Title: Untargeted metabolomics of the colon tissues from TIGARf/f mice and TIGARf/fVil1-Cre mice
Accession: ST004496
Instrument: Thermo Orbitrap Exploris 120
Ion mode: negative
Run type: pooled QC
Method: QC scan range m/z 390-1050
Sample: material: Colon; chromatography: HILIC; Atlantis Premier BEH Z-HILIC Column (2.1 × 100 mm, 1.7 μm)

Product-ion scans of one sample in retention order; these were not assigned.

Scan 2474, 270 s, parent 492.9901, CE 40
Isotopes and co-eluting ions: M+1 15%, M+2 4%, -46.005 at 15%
strong (>30%): 201.071 202.079 203.087
medium (5-30%): 59.014 141.017 246.981 328.985

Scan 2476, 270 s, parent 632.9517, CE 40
strong (>30%): 141.017 201.072 202.079 203.087
medium (5-30%): 59.014 116.973 222.937 223.021 304.941
weak (<5%): 83.062 101.104 117.952 305.024 386.945

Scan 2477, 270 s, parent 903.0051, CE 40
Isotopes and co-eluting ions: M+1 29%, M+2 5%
strong (>30%): 201.072 202.079 203.087
medium (5-30%): 61.988 246.981
weak (<5%): 59.014 141.017 146.966 410.985

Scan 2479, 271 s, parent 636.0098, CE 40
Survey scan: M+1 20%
strong (>30%): 201.071 202.079 203.087
medium (5-30%): 61.988 143.992
weak (<5%): 119.947 219.084 305.257 496.362

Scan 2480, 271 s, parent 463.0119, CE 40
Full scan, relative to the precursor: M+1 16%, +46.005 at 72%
strong (>30%): 201.071 202.079 203.087
medium (5-30%): 217.004
weak (<5%): 59.014 174.993 201.093 441.288

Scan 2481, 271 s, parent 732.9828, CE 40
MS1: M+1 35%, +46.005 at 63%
strong (>30%): 201.071 202.079 203.087
medium (5-30%): 203.050 240.964 404.974
weak (<5%): 132.981 194.788 322.965 486.977

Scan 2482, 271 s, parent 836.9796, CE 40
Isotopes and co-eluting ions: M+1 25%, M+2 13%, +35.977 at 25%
strong (>30%): 201.072 202.079 203.087
medium (5-30%): 246.981 410.988
weak (<5%): 59.014 61.988 141.017 202.978

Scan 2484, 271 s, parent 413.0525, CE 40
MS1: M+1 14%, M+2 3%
strong (>30%): 167.044 201.072 202.079 203.087
medium (5-30%): 249.048
weak (<5%): 163.110

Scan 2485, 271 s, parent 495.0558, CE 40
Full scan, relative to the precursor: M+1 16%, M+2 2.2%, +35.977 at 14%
strong (>30%): 201.072 202.079 203.088
medium (5-30%): 167.044 202.979 249.048

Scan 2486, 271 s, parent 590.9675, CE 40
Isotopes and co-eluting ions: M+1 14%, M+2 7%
strong (>30%): 201.072 202.079 203.087
medium (5-30%): 59.014 141.017 246.981
weak (<5%): 328.986

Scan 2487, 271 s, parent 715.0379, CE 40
strong (>30%): 201.071 202.079 203.087
medium (5-30%): 59.014 141.017 202.056 202.103 222.937 304.941
weak (<5%): 116.973 146.853 203.050 350.698 386.941

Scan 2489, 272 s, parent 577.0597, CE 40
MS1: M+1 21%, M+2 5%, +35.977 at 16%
strong (>30%): 201.072 202.079 203.087
medium (5-30%): 167.045 249.047
weak (<5%): 59.014

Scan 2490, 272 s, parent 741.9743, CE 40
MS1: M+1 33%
strong (>30%): 201.072 202.079 203.087
medium (5-30%): 167.044 273.008
weak (<5%): 362.746

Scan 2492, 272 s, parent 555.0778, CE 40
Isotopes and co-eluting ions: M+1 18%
strong (>30%): 201.072 202.079 203.087
medium (5-30%): 145.062
weak (<5%): 59.014 61.989 141.017 167.044 202.978 227.067

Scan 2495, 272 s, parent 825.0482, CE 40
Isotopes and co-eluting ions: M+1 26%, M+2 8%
strong (>30%): 201.071 202.079 203.087
weak (<5%): 58.922 59.014 61.988 167.045 273.010 476.878

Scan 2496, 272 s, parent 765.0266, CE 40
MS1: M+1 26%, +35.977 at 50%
strong (>30%): 201.071 202.079 203.087
medium (5-30%): 273.009 437.015
weak (<5%): 167.045 197.945 202.977 355.007 437.778 468.917 545.000

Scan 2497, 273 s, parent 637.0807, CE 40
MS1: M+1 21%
strong (>30%): 201.072 202.079 203.087
weak (<5%): 61.989 141.017 167.045

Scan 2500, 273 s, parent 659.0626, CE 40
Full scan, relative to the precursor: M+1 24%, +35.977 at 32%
strong (>30%): 201.071 202.079 203.087
medium (5-30%): 167.044 249.047
weak (<5%): 61.989 202.978 319.737 331.052 539.548

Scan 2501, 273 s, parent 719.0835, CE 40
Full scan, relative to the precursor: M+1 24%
strong (>30%): 201.072 202.079 203.087
weak (<5%): 59.014 61.989 167.045

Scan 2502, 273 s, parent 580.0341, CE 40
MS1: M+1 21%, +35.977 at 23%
strong (>30%): 201.072 202.079 203.087
medium (5-30%): 61.989
weak (<5%): 94.047 103.107 143.992

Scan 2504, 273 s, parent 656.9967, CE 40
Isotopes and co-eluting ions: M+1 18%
strong (>30%): 201.072 202.079 203.087
medium (5-30%): 59.014 141.017 246.982 328.985 410.988

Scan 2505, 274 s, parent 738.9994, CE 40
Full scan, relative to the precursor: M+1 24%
strong (>30%): 201.072 202.079 203.087
medium (5-30%): 59.014 141.017 246.981 328.986 410.986
weak (<5%): 61.989

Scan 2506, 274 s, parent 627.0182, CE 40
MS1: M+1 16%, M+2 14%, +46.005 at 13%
strong (>30%): 201.072 202.079 203.087
medium (5-30%): 217.003
weak (<5%): 59.014 71.990 147.156 168.033 606.903

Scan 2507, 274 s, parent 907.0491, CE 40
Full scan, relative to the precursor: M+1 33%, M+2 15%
strong (>30%): 201.072 202.079 203.087
medium (5-30%): 61.988
weak (<5%): 202.979 273.009 306.255 355.012

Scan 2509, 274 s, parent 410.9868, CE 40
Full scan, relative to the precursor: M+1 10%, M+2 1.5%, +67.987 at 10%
strong (>30%): 201.071 202.079 203.087
medium (5-30%): 59.014 141.018 246.981
weak (<5%): 151.996 176.195 219.083 355.995

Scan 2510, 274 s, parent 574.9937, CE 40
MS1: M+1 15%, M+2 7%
strong (>30%): 201.072 202.079 203.087
medium (5-30%): 59.014 141.018 246.982 328.986
weak (<5%): 66.052 174.898

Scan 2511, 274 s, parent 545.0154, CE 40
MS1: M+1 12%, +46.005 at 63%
strong (>30%): 201.072 202.079 203.087
medium (5-30%): 217.004
weak (<5%): 59.014 219.081 299.007

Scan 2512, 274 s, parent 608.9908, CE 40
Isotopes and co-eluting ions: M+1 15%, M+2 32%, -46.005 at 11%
strong (>30%): 201.072 202.079 203.087
medium (5-30%): 116.973
weak (<5%): 386.770

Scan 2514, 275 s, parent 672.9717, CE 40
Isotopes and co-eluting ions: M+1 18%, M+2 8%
strong (>30%): 201.071 202.079 203.087
medium (5-30%): 59.014 141.018 246.981 328.985
weak (<5%): 202.056 304.938 410.992

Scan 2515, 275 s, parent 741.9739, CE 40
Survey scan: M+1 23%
strong (>30%): 201.071 202.079 203.087
medium (5-30%): 61.989 331.960
weak (<5%): 58.963 203.052 249.956 413.966

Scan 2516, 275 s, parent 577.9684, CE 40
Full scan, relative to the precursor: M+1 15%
strong (>30%): 201.071 202.079 203.087
medium (5-30%): 61.988 249.955 331.959
weak (<5%): 406.931 487.295

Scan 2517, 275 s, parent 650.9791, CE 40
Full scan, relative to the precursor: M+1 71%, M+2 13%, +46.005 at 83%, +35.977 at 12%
strong (>30%): 201.071 202.079 203.087
medium (5-30%): 132.982 202.056 240.964 404.970
weak (<5%): 460.505 508.443

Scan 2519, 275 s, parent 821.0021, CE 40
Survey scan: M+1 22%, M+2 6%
strong (>30%): 201.071 202.079 203.087
medium (5-30%): 59.014 141.018 246.982 328.986 410.990
weak (<5%): 61.989 354.046

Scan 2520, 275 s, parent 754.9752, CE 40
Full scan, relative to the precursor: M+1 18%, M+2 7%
strong (>30%): 201.072 202.079 203.087
medium (5-30%): 59.014 141.017 246.983 328.987 410.987
weak (<5%): 203.051 280.289 319.039 603.103

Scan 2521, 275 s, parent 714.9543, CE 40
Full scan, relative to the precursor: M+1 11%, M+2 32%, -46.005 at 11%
strong (>30%): 201.071 202.079 203.087
medium (5-30%): 59.014 116.973 141.017 202.056 222.938 304.941 386.940
weak (<5%): 202.103 203.052 219.080 246.981 524.147

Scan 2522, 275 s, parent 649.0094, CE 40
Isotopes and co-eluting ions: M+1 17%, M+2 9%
strong (>30%): 201.071 202.079 203.087
medium (5-30%): 59.014 116.973 141.017 222.936
weak (<5%): 171.043 304.940 340.256

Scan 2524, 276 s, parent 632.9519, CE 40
strong (>30%): 141.017 201.072 202.079 203.087
medium (5-30%): 59.014 116.973 222.936 304.940 305.024

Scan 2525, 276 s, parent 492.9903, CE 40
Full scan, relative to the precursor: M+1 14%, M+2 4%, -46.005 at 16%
strong (>30%): 201.071 202.079 203.087
medium (5-30%): 59.014 141.017 246.982 328.984
weak (<5%): 278.063

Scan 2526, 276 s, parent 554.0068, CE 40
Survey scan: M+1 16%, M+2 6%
strong (>30%): 201.071 202.079 203.087
medium (5-30%): 61.988 143.992
weak (<5%): 219.079

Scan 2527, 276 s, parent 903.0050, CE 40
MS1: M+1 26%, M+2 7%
strong (>30%): 201.071 202.079 203.087
medium (5-30%): 141.018
weak (<5%): 246.981 263.326 483.865 533.963

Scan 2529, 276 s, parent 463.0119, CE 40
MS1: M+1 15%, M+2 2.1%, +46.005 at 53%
strong (>30%): 201.072 202.079 203.087
medium (5-30%): 59.014 217.003
weak (<5%): 109.861 219.081 341.423

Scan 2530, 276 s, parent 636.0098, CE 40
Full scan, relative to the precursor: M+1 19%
strong (>30%): 201.072 202.079 203.088
medium (5-30%): 61.988 143.992
weak (<5%): 113.004 150.000 203.051 240.930 271.894

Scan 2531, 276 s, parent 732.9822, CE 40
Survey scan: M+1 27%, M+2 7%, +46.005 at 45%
strong (>30%): 201.071 202.079 203.087
medium (5-30%): 202.055
weak (<5%): 61.988 132.982 240.965 606.949

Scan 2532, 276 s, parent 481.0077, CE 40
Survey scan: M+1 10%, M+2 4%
strong (>30%): 152.996 201.072 202.079 203.087
medium (5-30%): 59.014 141.017 235.001

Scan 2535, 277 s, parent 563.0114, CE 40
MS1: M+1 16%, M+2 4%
strong (>30%): 152.996 201.072 202.079 203.087
medium (5-30%): 59.014 141.018 235.000
weak (<5%): 78.959 203.052

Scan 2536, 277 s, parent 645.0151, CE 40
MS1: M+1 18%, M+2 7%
strong (>30%): 201.071 202.079 203.087
medium (5-30%): 152.996 234.999
weak (<5%): 59.014 104.910 141.018 203.051 399.002

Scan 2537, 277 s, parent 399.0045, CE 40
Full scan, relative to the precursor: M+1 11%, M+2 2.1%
strong (>30%): 152.996 201.072 202.079 203.087
medium (5-30%): 78.959 235.000
weak (<5%): 59.014 141.017 202.979 203.051

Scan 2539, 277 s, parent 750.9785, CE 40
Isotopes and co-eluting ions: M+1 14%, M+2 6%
strong (>30%): 201.072 202.079 203.087
medium (5-30%): 174.978 460.981
weak (<5%): 78.959

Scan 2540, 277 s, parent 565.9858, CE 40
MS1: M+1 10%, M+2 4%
strong (>30%): 201.071 202.079 203.087
medium (5-30%): 61.989 143.992 152.996 237.975
weak (<5%): 84.888

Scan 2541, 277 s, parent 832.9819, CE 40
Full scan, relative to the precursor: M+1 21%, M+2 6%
strong (>30%): 201.072 202.079 203.087
medium (5-30%): 174.978

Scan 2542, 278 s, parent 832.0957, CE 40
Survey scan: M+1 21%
strong (>30%): 201.071 202.079 203.087
medium (5-30%): 246.982
weak (<5%): 59.014 141.018 328.986
